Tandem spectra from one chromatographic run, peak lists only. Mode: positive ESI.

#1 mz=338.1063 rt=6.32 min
105.0279;999
219.0145;986
338.1057;838
215.0263;630
149.0561;568
107.0361;411
218.0203;411
139.0977;399
225.1285;392
221.0287;356
165.9997;352
160.9976;348
181.0434;333
142.9941;325
177.1241;321
318.1931;321
152.0789;317
165.1254;317
181.0006;305
202.0125;286
150.0655;270
220.0220;266
336.3461;266
158.0789;262
233.0138;262
229.0395;247
185.0637;227

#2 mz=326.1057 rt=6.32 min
149.0566;999
105.0297;602
225.0576;141
199.0421;113
150.0605;93
303.0699;76
106.0330;73
207.0464;52
311.0734;46
226.0591;40
251.0737;38
200.0443;31
285.0617;30
181.0295;30
304.0659;25
269.0833;24

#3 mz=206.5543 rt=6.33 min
105.0294;999
197.0094;514
160.9873;279
178.9995;272
165.9928;215
198.0134;163
116.9984;108
150.0615;103
200.0387;87
77.0358;86
194.9686;75
147.9810;72
202.0147;72
201.9810;72
183.9804;68
197.0431;65
184.0005;60
190.0956;58
165.1055;54
181.0269;53
196.9522;51
203.0147;49

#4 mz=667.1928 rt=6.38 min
353.0756;999
354.0789;209
351.1199;157
373.2247;157
355.0742;129
391.2326;96
337.1041;92
355.2130;76
149.0558;42
334.0962;33
338.1033;33
337.1980;29
665.4568;28
374.2330;27
352.1158;26

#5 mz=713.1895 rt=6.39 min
399.0737;999
417.0847;752
400.0763;242
418.0881;201
337.1007;99
371.0769;62
389.0900;58
419.0920;56
338.1059;55
231.0628;54
402.0514;50
401.0787;37
411.0564;35
149.0575;32
403.0762;21

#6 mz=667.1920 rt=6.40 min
353.0757;999
351.1186;249
337.1019;241
354.0822;148
373.2229;110
355.0761;106
149.0563;71
665.4401;63
352.1213;48
355.2155;35
391.2344;30
371.2065;26
338.1119;24
459.1242;23
356.0901;23
392.2427;20
339.1062;20

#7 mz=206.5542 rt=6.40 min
105.0277;999
197.0095;816
160.9886;252
202.0126;232
184.0001;197
165.9888;165
77.0365;144
134.0802;99
148.0469;97
150.0623;97
78.0373;94
110.9496;86
178.9978;82
200.0456;79
105.0774;77
203.0182;73
192.1113;63

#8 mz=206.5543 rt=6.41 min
105.0282;999
197.0076;613
160.9885;366
202.0138;292
178.9987;264
77.0325;170
147.9763;122
179.9995;120
198.0137;113
183.9989;94
116.9972;88
161.9895;84
199.0403;72
104.9286;71
165.9888;71
146.9704;63
197.2439;60
106.0343;56
150.0625;51
162.0739;50
134.9907;48
200.0448;46
185.0028;43
149.0545;43
204.1071;40
95.0430;39
105.0551;35

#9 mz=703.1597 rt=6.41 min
407.0544;999
409.0514;293
389.0441;263
408.0588;212
391.0412;116
410.0556;96
149.0583;81
425.0656;59
285.0610;57
390.0483;40
371.0762;33
177.1069;27
315.1178;23
267.0492;21

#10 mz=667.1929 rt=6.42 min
337.1019;999
353.0767;574
338.1067;224
354.0793;128
665.4406;102
351.1155;79
355.0732;57
391.2351;51
373.2230;41
371.2114;37
351.0866;33
352.1232;27
355.1058;22

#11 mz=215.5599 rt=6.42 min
105.0291;999
197.0115;721
178.9965;423
160.9860;409
202.0104;277
137.0194;102
82.0192;96
199.0426;96
157.0173;79
179.0256;78
204.9730;68
95.0440;68
174.0735;66
77.0435;64
184.0017;59
193.0150;57
157.0801;50
147.9796;49

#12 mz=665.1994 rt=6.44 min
337.1018;999
353.0756;270
338.1062;148
339.1068;42
354.0789;40
149.0564;39
351.0820;36
351.1167;25

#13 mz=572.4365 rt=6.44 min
337.1032;999
261.1068;389
149.0543;121
338.1051;75
105.0296;62
262.1063;55
334.0967;40
177.1123;36
229.2152;29
133.0806;27
209.1468;26
98.9739;26
131.0467;25
233.0562;25
238.0689;23
187.1280;23
182.1180;23
152.1113;22
231.1318;22
415.2721;22
145.1164;22
259.0066;22
107.0750;21
131.0674;21
332.1488;21
467.2439;21
252.0725;21
491.2712;21

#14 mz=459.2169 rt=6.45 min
149.0570;999
105.0289;339
215.0181;295
399.0805;280
285.0568;250
371.0792;206
428.1971;200
133.0646;188
409.1751;188
161.0570;162
417.0927;141
371.1375;136
146.0940;118
237.0876;114
150.0617;112
194.0935;108
111.0766;103
206.0669;102
179.0306;101
235.0717;101
145.0963;100
441.2047;98
185.1238;94
204.0809;94
160.9915;93
179.0025;92
107.0433;90
345.0325;90

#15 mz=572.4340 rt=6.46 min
337.1014;999
261.1085;531
149.0570;163
338.1040;95
133.0887;56
334.0929;48
163.0689;37
262.1076;37
313.2731;35
171.1082;30
259.0826;30
187.1083;26
125.1033;25
219.0693;24
405.1752;24
123.0780;23
458.6814;22
245.1368;22
402.2093;22
335.1415;21
193.1126;21
221.1354;21
153.0088;21
304.0724;21
312.0753;21
284.1342;20
85.0987;20

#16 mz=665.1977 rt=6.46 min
337.1025;999
353.0762;799
338.1060;201
354.0822;89
351.0859;51
334.0938;40
149.0574;37
373.2278;37
150.0601;33
355.0735;25
339.1087;24
351.1211;23

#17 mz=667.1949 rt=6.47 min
337.1017;999
353.0755;499
373.2232;386
338.1057;246
391.2348;164
665.4451;163
355.2153;115
149.0557;63
351.1196;54
354.0787;48
374.2255;47
355.0829;45
392.2368;45
351.0861;36
355.2801;33
334.1036;30
357.1556;27
357.1915;27
227.1219;25
337.2063;23
239.1578;22
525.1849;22

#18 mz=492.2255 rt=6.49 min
334.0941;999
149.0563;188
335.0981;136
475.1057;122
489.3383;121
105.0296;107
490.3397;52
371.0789;50
389.0898;44
476.1169;36
285.0624;33
150.0617;24
267.0520;21

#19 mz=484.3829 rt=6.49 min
149.0560;999
105.0292;426
459.1252;313
326.1051;201
329.0859;167
150.0589;154
460.1284;106
355.1010;98
461.1265;93
327.1073;77
303.0724;76
221.1335;51
106.0326;46
304.0686;44
177.1102;42
287.0699;41
357.0954;40
87.0394;39
207.1683;38
357.2431;36
111.0793;35
141.0886;35
300.0894;34
356.0984;34
133.0822;33
327.1935;33
199.0488;32
225.1800;32

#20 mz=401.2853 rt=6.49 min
401.2854;999
215.0185;160
149.0571;146
160.9851;60
179.0048;44
105.0255;40
191.0706;37
355.2058;30
337.2014;29
391.2278;28
399.3122;27
206.0916;25
342.1923;25
198.0041;23
373.2249;23
213.0861;23
225.0629;22
359.2671;22
250.2199;21
122.0350;21
121.1031;21
393.1158;20
325.2063;19
390.0864;19
389.0900;18
270.0856;18
366.3357;18
259.0456;18

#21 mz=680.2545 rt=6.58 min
365.1343;999
337.1025;471
366.1388;215
233.0759;110
338.1053;96
353.0998;70
367.1401;35

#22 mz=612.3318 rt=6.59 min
559.2853;999
279.1375;579
295.1314;503
560.2876;440
187.1090;305
223.0711;284
263.1404;283
365.1335;274
561.2885;253
149.0560;252
409.2090;223
395.1975;219
578.3003;216
383.1557;215
107.0476;209
221.0958;201
577.2917;199
449.2459;194
123.0405;186
436.2368;184
227.0681;180
163.0692;171
264.1433;168
133.0593;158
397.2191;157
410.2214;157
280.1382;153
121.0597;152

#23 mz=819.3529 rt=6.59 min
819.3514;999
759.3167;243
759.3539;213
401.2058;163
760.3284;127
817.4746;111
456.2308;94
701.3459;94
363.0864;86
587.2539;84
294.1524;81
321.1697;77
265.1040;75
237.1257;74
337.1068;73
477.2352;73
227.1484;72
377.2347;72
640.7406;72
469.2517;71
95.0433;69
280.1432;69
523.1517;69
163.0723;69
315.1720;69
491.1103;69
271.1694;67
489.2292;66

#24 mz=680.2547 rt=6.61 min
365.1339;999
337.1022;418
366.1366;262
338.1081;71
367.1462;36
676.8990;23
353.0942;20

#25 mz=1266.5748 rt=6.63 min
1266.5885;999
709.3585;351
1129.5535;346
829.4070;301
769.3798;286
770.3770;243
251.1253;235
649.3484;220
1069.5078;201
1130.5114;197
590.3187;192
409.2504;186
650.3290;165
337.1071;160
889.4361;160
1047.2885;156
710.3380;148
889.3983;146
967.4510;144
1070.4722;140
351.2284;131
428.7516;131
1027.4702;130
1218.0154;129
503.2892;126
969.4185;126
984.9807;126
261.1085;125

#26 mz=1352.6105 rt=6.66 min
1352.6232;999
1216.5475;268
855.4118;235
915.4313;233
338.0992;209
1217.5299;197
337.0991;182
975.4548;179
856.4067;173
915.0472;165
736.3797;161
795.3842;149
339.0970;144
770.4313;143
1276.5966;141
1210.1971;140
1312.8325;138
399.1448;137
797.5283;137
1036.2279;135
1039.1244;135
533.3749;134
676.3489;131
1114.8384;126
883.3015;125
1076.1768;122
427.1912;120
1095.5404;120

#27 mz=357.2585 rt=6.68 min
105.0284;999
163.0712;432
357.2576;225
149.0577;174
185.0901;72
77.0630;69
287.9841;66
206.9643;64
91.0507;62
109.0971;61
187.0213;60
211.0683;58
106.0330;58
183.0791;54
221.1365;54
206.0381;53
137.0231;50
177.0884;48
215.1481;46
213.0419;45
231.1083;44
205.0121;43
284.0980;43
228.0288;41

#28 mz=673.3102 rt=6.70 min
345.1786;999
346.1821;150
351.1184;136
163.0717;94
289.1171;58
149.0558;51
352.1224;45

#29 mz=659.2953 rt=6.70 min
345.1789;999
346.1822;193
149.0574;163
337.1042;115
163.0704;97
289.1115;93
351.1169;59
335.1240;41
347.1819;39
323.1962;36
211.0687;24
338.1003;24
133.0844;23
247.2010;20

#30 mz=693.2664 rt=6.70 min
365.1344;999
351.1190;612
366.1390;163
352.1219;111
133.0821;26
337.1082;26
177.1129;25
367.1371;24
221.1330;24
163.0733;23
292.2348;22

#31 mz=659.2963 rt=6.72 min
345.1784;999
149.0569;286
337.1035;215
346.1811;165
351.1161;100
163.0715;92
133.0826;89
407.2000;66
540.1902;53
155.0681;46
539.1826;45
331.1903;42
195.1240;42
247.2070;40
117.0889;39
210.1155;39
347.1758;37
336.1291;37
164.0737;36
329.0956;36
291.2278;32
338.1049;32
451.2308;32
657.3707;29
409.7072;27
331.1529;27
215.0423;27
105.0308;26

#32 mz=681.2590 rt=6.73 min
365.1342;999
351.1186;899
337.1022;499
366.1367;244
352.1227;150
177.1074;145
133.0828;133
291.2285;69
338.1079;62
221.1353;55
89.0541;43
495.2505;39
283.1707;32
333.2192;31
367.1454;30
451.2279;28
292.2320;28
539.2850;27
165.0880;27
210.1130;27
247.2025;26
255.1528;25
367.0930;25
175.0961;21
317.2451;21
166.0884;20

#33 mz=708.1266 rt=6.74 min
133.0816;999
365.1362;794
291.2312;456
177.1093;438
89.0555;281
366.1390;278
337.1019;274
247.2020;239
397.1148;222
199.1223;153
221.1321;139
327.1968;139
451.2263;138
265.1625;133
209.1114;126
292.2355;125
191.1020;119
371.2309;113
283.1765;111
407.2010;107
309.1814;102
201.1142;101
335.2574;99
317.2441;90
231.0633;89
351.1962;79
165.0889;79
117.0915;78

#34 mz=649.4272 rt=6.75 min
337.1024;999
338.1066;136
133.0825;105
177.1086;96
291.2291;81
247.2058;45
221.1371;44
89.0550;42
407.2035;30
166.0872;28
175.0948;24
339.1090;23
283.1744;22
131.0680;21
121.0598;21

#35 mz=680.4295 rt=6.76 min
365.1344;999
133.0823;543
337.1035;525
177.1097;287
366.1376;269
291.2291;219
247.2030;118
221.1366;118
351.1190;104
451.2297;101
188.1001;96
338.1021;87
89.0544;81
283.1755;75
175.0932;72
165.0865;67
210.1148;67
166.0866;64
121.0612;55
265.1624;52
178.1136;52
219.1230;51
327.2014;51
117.0868;50
407.2033;48
131.0662;48
87.0414;43
199.1213;42

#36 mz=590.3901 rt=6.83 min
133.0821;999
307.0916;728
177.1095;691
291.2297;513
247.2032;390
221.1347;252
121.0615;223
188.0998;208
166.0860;205
451.2291;201
89.0553;198
165.0878;174
407.2025;157
495.2547;150
175.0915;146
209.1147;127
283.1725;121
147.0771;120
199.1229;118
308.0933;112
292.2319;107
588.4080;105
134.0856;103
273.2171;99
335.2565;98
131.0664;91
363.1751;91
239.1480;81

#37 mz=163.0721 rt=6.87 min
105.0292;999
77.0330;575
106.0324;162
78.0378;82
77.0537;36
105.0718;32
79.0414;29
91.0593;27

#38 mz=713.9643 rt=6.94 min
133.0824;999
177.1092;776
291.2283;716
247.2034;323
89.0544;312
221.1348;299
292.2331;270
680.4009;199
175.0948;194
710.9341;167
335.2559;153
680.9018;153
211.1287;133
309.1900;123
711.4302;115
165.0896;113
235.1307;112
121.0588;112
209.1147;111
283.1742;110
199.1217;108
265.1612;108
366.1365;103
117.0869;102
273.2196;99
317.2453;97
243.1478;96
255.1555;91

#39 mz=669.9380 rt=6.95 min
133.0818;999
177.1089;600
291.2288;594
247.2039;310
221.1353;262
175.0935;191
89.0557;185
165.0879;175
131.0664;154
121.0599;139
292.2338;132
335.2571;131
87.0395;124
283.1727;120
209.1157;108
248.2047;107
309.1882;95
636.3758;85
353.2155;84
273.2169;82
219.1199;79
317.2452;78
265.1605;77
178.1116;75
147.0784;75
495.2548;75
166.0861;72
451.2314;71

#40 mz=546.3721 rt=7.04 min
163.0730;999
291.2297;672
133.0824;667
177.1092;557
247.2029;475
149.0566;406
351.1419;368
165.0878;258
121.0606;250
221.1357;250
193.0821;202
147.0780;182
292.2354;153
495.2516;143
407.2013;140
89.0560;132
175.0937;122
283.1725;122
451.2339;118
191.1066;114
309.1878;111
363.1744;111
219.1215;108
87.0405;104
105.0309;103
248.2070;102
135.0775;96
164.0774;92

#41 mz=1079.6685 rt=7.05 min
1079.6688;999
1075.7179;125
1076.7178;85
1074.7212;44
1077.7266;29
133.0814;24
1058.6882;24
1077.4613;24
177.1064;18
365.1311;17
336.2583;17
292.2230;14
291.2302;13
247.1997;12
117.0895;11
221.1372;11
178.1138;10
335.2742;10
739.4269;9
398.3123;9
411.1257;9
89.0536;9
1075.8987;9
1059.6892;9
335.2483;9
131.0694;8
317.1462;8
702.3806;8

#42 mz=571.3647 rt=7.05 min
149.0552;999
133.0817;977
291.2288;956
247.2016;656
193.0826;521
177.1084;493
365.1354;451
121.0606;370
165.0885;340
175.0930;279
400.1212;220
147.0773;218
89.0543;213
451.2301;209
292.2340;196
87.0405;180
407.2027;179
254.1411;130
150.0596;129
149.0897;128
166.0872;126
194.0852;120
495.2508;119
191.0994;113
283.1730;113
163.1073;113
221.1338;112
496.8040;111

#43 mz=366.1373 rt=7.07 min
366.1371;999
105.0300;675
243.0980;291
163.0749;155
106.0326;128
219.0164;81
244.0980;78
77.0348;65
108.0375;62
189.1724;61
109.0961;59
105.0699;59
243.0666;51
105.0066;50
200.0035;50
173.0955;49
323.0498;49
329.2903;49
203.1694;46
205.0117;45
174.9654;45
218.0275;44
178.9948;42
295.0319;38

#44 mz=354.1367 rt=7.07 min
105.0296;999
163.0721;419
199.0415;192
303.0671;86
106.0320;52
343.1055;51
325.0894;46
181.0307;42
239.0753;39
341.0876;34
164.0765;32
200.0464;32
281.1032;28
304.0737;27
305.0670;26
344.1068;25
145.0619;25
285.0609;24
263.0907;22

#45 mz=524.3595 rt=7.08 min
487.1583;999
354.1366;694
163.0721;600
488.1615;408
105.0293;252
355.1372;222
489.1577;180
293.1182;127
383.1298;74
164.0756;72
365.1209;40
133.0820;40
291.2276;38
490.1647;37
177.1085;34
247.2036;31
343.1023;28
294.1185;28
384.1359;28
121.0619;25
106.0324;24

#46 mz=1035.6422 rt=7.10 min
1035.6417;999
691.3131;346
692.3176;240
693.3216;185
1031.6927;134
1032.6893;114
365.1309;52
694.3158;50
133.0799;43
710.3370;40
709.3130;36
353.2122;35
177.1067;32
1014.6488;31
1033.7012;31
175.0898;26
711.3301;25
693.3899;24
336.2568;24
89.0550;22
1030.6831;22
309.1862;20
417.0944;19
641.3686;19
571.8400;19
695.4100;18
997.3882;17
163.0768;17

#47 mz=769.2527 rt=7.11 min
427.1052;999
445.1169;437
428.1082;299
446.1176;143
399.1090;108
365.1344;93
323.0782;91
163.0707;78
133.0822;63
291.2333;51
400.1164;39
381.1007;34
247.2006;31
366.1347;30
429.1095;25
430.0813;24
177.1079;22
417.1232;20
749.4943;20

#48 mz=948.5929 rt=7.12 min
948.5898;999
365.1344;83
944.6401;70
163.0722;61
133.0813;46
927.6112;41
605.0320;39
575.2742;31
548.3060;28
117.0874;27
615.2583;27
564.7518;26
427.3545;25
157.0790;25
945.6448;25
219.2497;24
175.1311;21
495.7202;21
648.2931;20
182.1143;20
496.2194;20
411.1236;20
468.1858;20
349.1261;19
177.1025;18
329.1889;18
945.9467;18
266.1691;18

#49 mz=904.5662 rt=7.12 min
904.5659;999
365.1351;78
900.6215;62
691.3459;35
869.4041;30
901.6132;30
674.3336;29
291.2345;27
709.3446;26
195.1059;24
115.0695;21
733.3566;20
901.5465;19
561.1012;19
191.1126;18
692.3729;18
605.2932;18
484.2241;17
344.1766;17
572.2466;17
566.8160;17
292.2319;17
131.0820;17
559.7324;17
565.3595;16
173.1160;16
626.7788;16
539.2236;16

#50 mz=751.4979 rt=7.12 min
411.1260;999
412.1323;386
751.5018;311
413.1295;231
133.0839;168
749.4900;159
177.1096;141
305.2434;139
365.1363;94
221.1324;93
163.0719;90
349.2734;84
283.1836;56
749.9368;55
87.0394;52
407.2084;48
353.2116;47
147.0793;46
261.2129;44
131.0661;39
497.0657;39
195.1291;38
355.7092;37
415.2500;37
259.0808;37
291.2297;36
85.0978;36
299.1773;36

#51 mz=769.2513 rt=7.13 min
427.1042;999
445.1154;477
428.1080;253
446.1154;140
399.1082;137
365.1339;94
247.2023;65
133.0821;59
323.0764;48
429.1099;43
291.2287;34
366.1402;32
766.5208;32
89.0553;31
431.0962;26
215.0197;26
163.0701;25
381.0959;25
767.5405;23
487.6932;23
767.5063;22
417.1205;22
177.1066;21
305.0699;20
335.2580;20

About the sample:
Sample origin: Homo sapiens
Acquired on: maXis
Study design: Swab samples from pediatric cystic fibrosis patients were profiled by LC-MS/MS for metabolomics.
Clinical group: pediatric cystic fibrosis
Method: maXis LC-MS/MS
Study: Pediatric CF samples
